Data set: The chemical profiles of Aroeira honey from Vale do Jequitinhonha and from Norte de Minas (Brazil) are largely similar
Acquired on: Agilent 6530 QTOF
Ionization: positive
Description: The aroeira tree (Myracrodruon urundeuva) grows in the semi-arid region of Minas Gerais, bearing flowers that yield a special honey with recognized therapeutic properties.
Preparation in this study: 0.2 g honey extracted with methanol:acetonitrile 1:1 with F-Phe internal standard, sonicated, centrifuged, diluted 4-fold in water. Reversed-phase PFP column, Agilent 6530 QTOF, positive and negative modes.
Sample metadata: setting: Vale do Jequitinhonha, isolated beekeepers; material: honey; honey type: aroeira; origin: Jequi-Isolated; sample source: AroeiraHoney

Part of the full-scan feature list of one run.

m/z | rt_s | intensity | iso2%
159.025 | 181 | 1.4e3 | -
150.078 | 181 | 1.4e3 | -
437.126 | 181 | 1.8e3 | -
100.933 | 181 | 1.8e3 | -
249.040 | 181 | 1.4e3 | -
189.014 | 181 | 1.4e3 | -
213.081 | 181 | 1.2e3 | -
112.999 | 181 | 1.2e3 | -
137.018 | 181 | 1.2e3 | -
306.087 | 181 | 1.1e3 | -
265.024 | 182 | 4.1e3 | -
451.029 | 182 | 2.1e3 | -
360.162 | 182 | 1.9e3 | -
252.955 | 182 | 1.8e3 | -
212.925 | 182 | 1.5e3 | -
275.121 | 182 | 1.2e3 | -
261.030 | 182 | 1.1e3 | -
302.085 | 183 | 2.9e3 | -
318.154 | 183 | 1.4e3 | -
382.088 | 183 | 1.3e3 | -
215.015 | 183 | 1.2e3 | -
102.998 | 183 | 1.1e3 | -
146.087 | 183 | 4.7e3 | -
202.108 | 183 | 1.6e3 | -
196.952 | 183 | 1.4e3 | -
525.141 | 183 | 1.2e3 | -
302.143 | 184 | 3.9e3 | -
109.943 | 184 | 1.7e3 | -
174.990 | 184 | 1.6e3 | -
124.040 | 184 | 4.7e3 | -
261.097 | 184 | 4.3e3 | -
112.076 | 184 | 1.9e3 | -
322.149 | 184 | 1.7e3 | -
364.095 | 184 | 1.3e3 | -
276.077 | 184 | 1.2e3 | -
204.085 | 184 | 1.1e3 | -
130.992 | 185 | 2.3e3 | -
377.106 | 185 | 2.2e3 | -
138.965 | 185 | 1.4e3 | -
141.003 | 185 | 1.3e3 | -
393.101 | 185 | 3.8e3 | -
114.061 | 185 | 1.6e3 | -
189.015 | 185 | 1.2e3 | -
156.957 | 185 | 1.1e3 | -
252.957 | 186 | 1.8e3 | -
273.106 | 186 | 1.1e3 | -
314.086 | 186 | 2.8e3 | -
205.032 | 186 | 1.1e3 | -
380.103 | 187 | 3.8e3 | -
298.116 | 187 | 3.2e3 | -
128.107 | 187 | 2.4e3 | -
156.102 | 187 | 2.2e3 | -
207.029 | 187 | 1.5e3 | -
142.945 | 187 | 1.3e3 | -
168.067 | 187 | 1.1e3 | -
174.113 | 187 | 2.6e3 | -
249.044 | 187 | 1.7e3 | -
172.059 | 187 | 1.4e3 | -
316.100 | 187 | 1.2e3 | -
109.051 | 188 | 2.0e3 | -
258.133 | 188 | 1.7e3 | -
310.143 | 188 | 1.2e3 | -
100.957 | 188 | 1.1e3 | -
161.066 | 188 | 2.7e3 | -
159.022 | 188 | 1.3e3 | -
129.009 | 188 | 1.2e3 | -
409.129 | 188 | 1.1e3 | -
114.970 | 188 | 1.1e3 | -
242.064 | 189 | 2.1e3 | -
415.073 | 189 | 1.5e3 | -
143.022 | 189 | 1.8e3 | -
128.953 | 189 | 1.8e3 | -
167.032 | 189 | 1.5e3 | -
114.065 | 189 | 1.3e3 | -
160.099 | 189 | 1.3e3 | -
170.081 | 189 | 1.3e3 | -
311.140 | 189 | 1.1e3 | -
274.165 | 190 | 3.2e3 | -
291.110 | 190 | 1.8e3 | -
382.143 | 190 | 1.6e3 | -
297.239 | 190 | 1.6e3 | -
149.058 | 190 | 1.5e3 | -
121.029 | 191 | 2.4e3 | -
279.159 | 191 | 1.4e3 | -
149.063 | 191 | 1.4e3 | -
286.091 | 191 | 1.9e3 | -
395.119 | 191 | 1.7e3 | -
259.081 | 191 | 1.4e3 | -
315.157 | 191 | 1.1e3 | -
244.942 | 192 | 2.0e3 | -
361.111 | 192 | 1.4e3 | -
212.926 | 192 | 1.4e3 | -
331.099 | 192 | 1.2e3 | -
162.075 | 193 | 2.4e3 | -
179.071 | 193 | 1.5e3 | -
394.171 | 193 | 1.2e3 | -
110.068 | 193 | 1.1e3 | -
260.111 | 194 | 1.9e3 | -
254.995 | 194 | 1.7e3 | -
111.045 | 194 | 1.4e3 | -
423.148 | 194 | 1.8e3 | -
153.075 | 194 | 1.2e3 | -
114.999 | 194 | 1.2e3 | -
189.011 | 194 | 1.1e3 | -
359.096 | 195 | 2.1e3 | -
309.122 | 195 | 1.2e3 | -
116.931 | 195 | 1.2e3 | -
140.960 | 195 | 2.1e3 | -
292.148 | 195 | 1.6e3 | -
246.134 | 196 | 2.9e3 | -
361.107 | 196 | 1.6e3 | -
128.985 | 196 | 1.4e3 | -
182.035 | 196 | 1.3e3 | -
243.087 | 196 | 1.3e3 | -
413.267 | 197 | 4.3e3 | -
287.075 | 197 | 2.1e3 | -
142.993 | 197 | 1.6e3 | -
141.004 | 197 | 1.3e3 | -
212.924 | 197 | 1.3e3 | -
298.111 | 197 | 1.2e3 | -
125.026 | 197 | 1.2e3 | -
138.091 | 197 | 1.1e3 | -
415.076 | 197 | 1.1e3 | -
161.063 | 198 | 1.3e3 | -
104.009 | 198 | 1.3e3 | -
274.137 | 198 | 1.2e3 | -
123.053 | 198 | 1.1e3 | -
330.089 | 198 | 2.8e3 | -
116.071 | 198 | 2.3e3 | -
128.987 | 198 | 1.1e3 | -
243.085 | 199 | 1.8e3 | -
207.031 | 199 | 1.4e3 | -
321.118 | 199 | 1.1e3 | -
142.906 | 199 | 1.1e3 | -
198.112 | 199 | 2.0e3 | -
321.113 | 199 | 1.5e3 | -
382.147 | 199 | 1.3e3 | -
158.093 | 199 | 1.3e3 | -
142.088 | 200 | 3.1e3 | -
273.107 | 200 | 1.5e3 | -
184.097 | 200 | 1.4e3 | -
143.018 | 200 | 1.3e3 | -
206.139 | 200 | 1.7e3 | -
210.078 | 200 | 1.3e3 | -
191.038 | 201 | 1.2e3 | -
204.123 | 201 | 4.1e3 | -
160.133 | 201 | 3.5e3 | -
147.055 | 201 | 3.0e3 | -
137.070 | 201 | 2.2e3 | -
173.008 | 201 | 1.3e3 | -
186.114 | 202 | 4.8e3 | -
140.107 | 202 | 4.3e3 | -
424.180 | 202 | 2.3e3 | -
113.034 | 202 | 2.2e3 | -
252.108 | 202 | 2.0e3 | -
100.077 | 202 | 1.8e3 | -
125.034 | 202 | 1.5e3 | -
122.054 | 202 | 1.5e3 | -
182.082 | 202 | 4.8e3 | -
292.145 | 202 | 3.6e3 | -
361.075 | 202 | 2.8e3 | -
382.140 | 202 | 2.7e3 | -
464.374 | 202 | 1.3e3 | -
398.201 | 202 | 1.3e3 | -
135.046 | 202 | 1.1e3 | -
274.130 | 203 | 4.8e3 | -
256.155 | 203 | 4.5e3 | -
296.075 | 203 | 4.3e3 | -
192.066 | 203 | 4.0e3 | -
491.138 | 203 | 3.9e3 | -
405.132 | 203 | 3.8e3 | -
114.056 | 203 | 3.8e3 | -
331.100 | 203 | 3.5e3 | -
142.051 | 203 | 3.2e3 | -
367.112 | 203 | 3.0e3 | -
236.149 | 203 | 3.0e3 | -
272.150 | 203 | 2.8e3 | -
509.148 | 203 | 2.8e3 | -
180.067 | 203 | 2.6e3 | -
476.138 | 203 | 2.4e3 | -
342.154 | 203 | 2.4e3 | -
210.076 | 203 | 2.0e3 | -
275.100 | 203 | 2.0e3 | -
451.143 | 203 | 2.0e3 | -
107.050 | 203 | 1.9e3 | -
109.074 | 203 | 1.7e3 | -
354.176 | 203 | 1.7e3 | -
525.143 | 203 | 1.7e3 | -
224.094 | 203 | 1.6e3 | -
148.076 | 203 | 1.6e3 | -
229.119 | 203 | 1.5e3 | -
286.092 | 203 | 1.5e3 | -
318.148 | 203 | 1.4e3 | -
358.150 | 203 | 1.4e3 | -
154.050 | 203 | 1.4e3 | -
479.138 | 203 | 1.4e3 | -
393.133 | 203 | 1.3e3 | -
361.168 | 203 | 1.2e3 | -
305.120 | 203 | 1.2e3 | -
398.154 | 203 | 1.1e3 | -
